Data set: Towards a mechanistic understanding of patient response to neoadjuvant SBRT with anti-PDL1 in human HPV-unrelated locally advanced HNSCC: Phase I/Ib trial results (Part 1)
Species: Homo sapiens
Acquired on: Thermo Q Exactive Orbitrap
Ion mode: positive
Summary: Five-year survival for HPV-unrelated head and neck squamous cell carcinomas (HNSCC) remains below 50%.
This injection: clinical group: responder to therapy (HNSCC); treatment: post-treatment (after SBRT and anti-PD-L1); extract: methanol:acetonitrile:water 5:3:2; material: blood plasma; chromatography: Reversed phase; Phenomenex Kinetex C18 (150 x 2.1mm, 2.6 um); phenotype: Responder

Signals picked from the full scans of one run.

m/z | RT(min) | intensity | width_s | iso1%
492.884 | 0.60 | 3.0e6 | 2 | 7
560.871 | 0.60 | 2.3e6 | 2 | -
272.944 | 0.60 | 2.3e6 | 2 | 12
628.859 | 0.60 | 2.1e6 | 2 | -
696.846 | 0.60 | 1.8e6 | 2 | -
764.833 | 0.60 | 1.7e6 | 2 | -
832.820 | 0.60 | 1.3e6 | 2 | -
408.919 | 0.60 | 1.2e6 | 2 | 16
900.808 | 0.60 | 9.8e5 | 2 | -
340.932 | 0.60 | 9.4e5 | 2 | 21
665.861 | 0.60 | 8.9e5 | 2 | -
476.906 | 0.60 | 8.5e5 | 2 | -
767.841 | 0.60 | 8.1e5 | 2 | -
544.894 | 0.60 | 6.2e5 | 2 | -
612.881 | 0.60 | 6.1e5 | 2 | -
631.867 | 0.60 | 5.6e5 | 2 | -
680.868 | 0.60 | 5.1e5 | 2 | -
968.795 | 0.60 | 4.7e5 | 2 | -
748.856 | 0.60 | 4.4e5 | 2 | -
304.895 | 0.60 | 4.0e5 | 2 | -
597.873 | 0.60 | 3.7e5 | 2 | -
798.827 | 0.60 | 3.6e5 | 1 | -
730.839 | 0.60 | 3.6e5 | 1 | -
270.977 | 0.61 | 1.8e6 | 3 | -
156.077 | 0.61 | 1.4e6 | 4 | 7
191.077 | 0.61 | 1.2e6 | 3 | -
699.854 | 0.61 | 9.8e5 | 2 | -
801.835 | 0.61 | 8.5e5 | 2 | -
733.848 | 0.61 | 8.3e5 | 2 | -
169.095 | 0.61 | 7.9e5 | 3 | -
177.061 | 0.61 | 7.3e5 | 3 | -
835.829 | 0.61 | 6.8e5 | 2 | -
327.051 | 0.61 | 6.4e5 | 2 | -
869.822 | 0.61 | 6.0e5 | 1 | -
241.104 | 0.61 | 5.7e5 | 5 | -
559.131 | 0.61 | 5.5e5 | 5 | 55
485.112 | 0.61 | 5.0e5 | 5 | 42
903.816 | 0.61 | 5.0e5 | 1 | -
411.093 | 0.61 | 4.5e5 | 4 | 34
937.810 | 0.61 | 4.2e5 | 2 | -
633.150 | 0.61 | 4.0e5 | 3 | 51
474.940 | 0.61 | 3.9e5 | 3 | -
971.804 | 0.61 | 3.5e5 | 1 | -
736.856 | 0.61 | 2.2e6 | 2 | 11
974.812 | 0.61 | 1.8e6 | 2 | -
872.831 | 0.61 | 1.3e6 | 2 | 17
940.819 | 0.61 | 8.4e5 | 2 | -
600.882 | 0.61 | 7.3e5 | 2 | -
703.364 | 0.61 | 5.9e5 | 2 | -
839.339 | 0.61 | 4.7e5 | 2 | 161
155.079 | 0.61 | 4.3e5 | 3 | -
669.371 | 0.61 | 4.2e5 | 2 | 49
873.333 | 0.61 | 3.9e5 | 2 | 57
430.913 | 0.62 | 2.3e7 | 2 | 7
498.901 | 0.62 | 1.4e7 | 2 | 8
566.888 | 0.62 | 1.1e7 | 2 | 9
702.863 | 0.62 | 8.8e6 | 2 | 11
634.875 | 0.62 | 8.8e6 | 2 | 11
770.850 | 0.62 | 6.6e6 | 2 | 13
838.837 | 0.62 | 5.3e6 | 2 | 14
175.119 | 0.62 | 4.6e6 | 2 | 7
906.825 | 0.62 | 3.3e6 | 2 | 16
668.869 | 0.62 | 1.9e6 | 2 | 11
804.844 | 0.62 | 1.7e6 | 2 | 13
132.003 | 0.62 | 1.3e6 | 3 | -
197.101 | 0.62 | 9.7e5 | 2 | -
219.083 | 0.62 | 9.3e5 | 2 | -
582.862 | 0.62 | 7.9e5 | 2 | -
650.849 | 0.62 | 5.9e5 | 2 | -
778.836 | 0.62 | 5.8e5 | 2 | -
737.358 | 0.62 | 5.7e5 | 2 | -
744.843 | 0.62 | 5.7e5 | 2 | -
812.830 | 0.62 | 5.6e5 | 2 | -
786.824 | 0.62 | 5.0e5 | 2 | -
676.856 | 0.62 | 4.8e5 | 2 | -
805.345 | 0.62 | 4.8e5 | 2 | -
178.059 | 0.62 | 4.8e5 | 3 | -
200.041 | 0.62 | 4.7e5 | 3 | -
771.352 | 0.62 | 4.7e5 | 2 | -
846.824 | 0.62 | 4.6e5 | 1 | -
710.849 | 0.62 | 4.3e5 | 2 | -
907.326 | 0.62 | 4.3e5 | 1 | 127
854.810 | 0.62 | 4.2e5 | 2 | -
880.818 | 0.62 | 4.0e5 | 2 | -
226.951 | 0.62 | 1.1e8 | 3 | 3
90.977 | 0.62 | 5.9e7 | 3 | 1
158.964 | 0.62 | 3.2e7 | 3 | 2
362.926 | 0.62 | 2.1e7 | 2 | 5
294.939 | 0.62 | 7.7e6 | 2 | 4
242.925 | 0.62 | 6.2e6 | 3 | 4
446.887 | 0.62 | 1.8e6 | 2 | -
378.900 | 0.62 | 1.7e6 | 2 | -
514.875 | 0.62 | 1.2e6 | 2 | -
106.951 | 0.62 | 1.1e6 | 3 | -
174.938 | 0.62 | 1.0e6 | 3 | -
731.842 | 0.62 | 8.8e5 | 1 | -
310.912 | 0.62 | 8.2e5 | 2 | -
663.855 | 0.62 | 7.5e5 | 1 | -
697.848 | 0.62 | 7.0e5 | 1 | 59
718.836 | 0.62 | 7.0e5 | 2 | -
799.830 | 0.62 | 6.0e5 | 1 | -
765.835 | 0.62 | 5.8e5 | 1 | 46
833.823 | 0.62 | 5.6e5 | 1 | 54
629.861 | 0.62 | 5.5e5 | 1 | -
105.043 | 0.62 | 5.2e5 | 4 | -
901.811 | 0.62 | 4.9e5 | 1 | 36
935.805 | 0.62 | 4.8e5 | 1 | -
170.092 | 0.62 | 4.4e5 | 3 | -
189.160 | 0.62 | 3.9e5 | 2 | -
420.884 | 0.63 | 4.6e6 | 2 | -
352.897 | 0.63 | 4.2e6 | 2 | -
488.872 | 0.63 | 3.3e6 | 1 | -
556.859 | 0.63 | 2.5e6 | 1 | -
624.847 | 0.63 | 2.5e6 | 1 | -
692.834 | 0.63 | 2.3e6 | 1 | -
760.821 | 0.63 | 1.7e6 | 1 | -
422.881 | 0.63 | 1.4e6 | 1 | -
828.809 | 0.63 | 1.3e6 | 1 | -
354.894 | 0.63 | 1.2e6 | 2 | -
490.869 | 0.63 | 1.1e6 | 1 | -
558.856 | 0.63 | 8.7e5 | 1 | -
896.796 | 0.63 | 8.4e5 | 1 | -
185.042 | 0.63 | 7.6e5 | 3 | -
626.844 | 0.63 | 7.0e5 | 1 | -
255.978 | 0.63 | 7.0e5 | 2 | -
694.831 | 0.63 | 5.9e5 | 1 | -
762.819 | 0.63 | 5.0e5 | 1 | -
830.806 | 0.63 | 4.3e5 | 1 | -
462.990 | 0.63 | 3.9e5 | 1 | -
285.988 | 0.63 | 3.7e5 | 1 | -
530.977 | 0.63 | 3.6e5 | 1 | -
216.923 | 0.63 | 1.5e7 | 1 | 2
219.026 | 0.63 | 2.7e6 | 1 | -
134.019 | 0.63 | 2.3e6 | 2 | -
410.856 | 0.63 | 1.2e6 | 2 | -
284.910 | 0.63 | 1.2e6 | 1 | -
232.897 | 0.63 | 1.2e6 | 2 | -
327.015 | 0.63 | 1.2e6 | 2 | -
148.935 | 0.63 | 9.9e5 | 2 | -
269.993 | 0.63 | 9.6e5 | 1 | -
120.003 | 0.63 | 9.2e5 | 2 | -
259.028 | 0.63 | 7.7e5 | 2 | -
412.853 | 0.63 | 7.2e5 | 2 | -
478.843 | 0.63 | 6.8e5 | 1 | -
546.831 | 0.63 | 6.5e5 | 1 | -
96.922 | 0.63 | 5.0e5 | 2 | -
286.907 | 0.63 | 4.8e5 | 1 | -
234.894 | 0.63 | 4.7e5 | 1 | -
361.009 | 0.63 | 4.7e5 | 1 | -
480.840 | 0.63 | 4.4e5 | 1 | -
300.004 | 0.63 | 4.1e5 | 2 | -
395.002 | 0.63 | 4.1e5 | 2 | -
162.112 | 0.64 | 9.2e7 | 1 | 8
203.052 | 0.64 | 6.8e7 | 2 | 7
104.107 | 0.64 | 3.7e7 | 1 | 5
184.094 | 0.64 | 1.7e7 | 1 | 7
225.034 | 0.64 | 9.5e6 | 1 | 6
90.056 | 0.64 | 8.6e6 | 2 | 3
191.040 | 0.64 | 7.8e6 | 2 | 5
80.949 | 0.64 | 6.9e6 | 5 | -
169.058 | 0.64 | 4.9e6 | 3 | 4
244.079 | 0.64 | 2.5e6 | 2 | 7
164.029 | 0.64 | 2.0e6 | 2 | -
271.040 | 0.64 | 1.9e6 | 1 | -
206.894 | 0.64 | 1.8e6 | 2 | -
125.021 | 0.64 | 1.4e6 | 1 | -
165.013 | 0.64 | 1.4e6 | 1 | -
104.993 | 0.64 | 1.4e6 | 2 | -
208.891 | 0.64 | 1.1e6 | 2 | -
150.014 | 0.64 | 1.1e6 | 2 | -
342.868 | 0.64 | 8.7e5 | 2 | -
233.001 | 0.64 | 8.2e5 | 1 | -
151.048 | 0.64 | 7.6e5 | 3 | -
220.067 | 0.64 | 7.0e5 | 2 | -
344.865 | 0.64 | 6.7e5 | 1 | -
145.049 | 0.64 | 6.5e5 | 1 | -
177.025 | 0.64 | 6.3e5 | 2 | -
274.881 | 0.64 | 6.3e5 | 1 | -
152.032 | 0.64 | 5.6e5 | 3 | -
316.986 | 0.64 | 5.4e5 | 1 | -
339.027 | 0.64 | 4.7e5 | 1 | -
169.986 | 0.64 | 4.5e5 | 3 | -
400.827 | 0.64 | 4.3e5 | 1 | -
200.068 | 0.64 | 4.2e5 | 1 | -
276.878 | 0.64 | 4.1e5 | 1 | -
114.067 | 0.64 | 3.7e7 | 1 | 5
74.061 | 0.64 | 8.8e6 | 2 | 4
136.048 | 0.64 | 7.4e6 | 2 | 5
130.050 | 0.64 | 7.2e6 | 5 | 6
147.076 | 0.64 | 6.3e6 | 4 | 6
383.116 | 0.64 | 5.2e6 | 2 | 14
76.077 | 0.64 | 3.9e6 | 1 | -
129.066 | 0.64 | 3.7e6 | 2 | -
148.060 | 0.64 | 2.0e6 | 3 | 7
120.066 | 0.64 | 1.9e6 | 2 | -
176.103 | 0.64 | 1.0e6 | 2 | -
365.105 | 0.64 | 1.0e6 | 2 | 11
156.042 | 0.64 | 1.0e6 | 2 | -
154.059 | 0.64 | 8.8e5 | 2 | -
192.024 | 0.64 | 8.2e5 | 2 | -
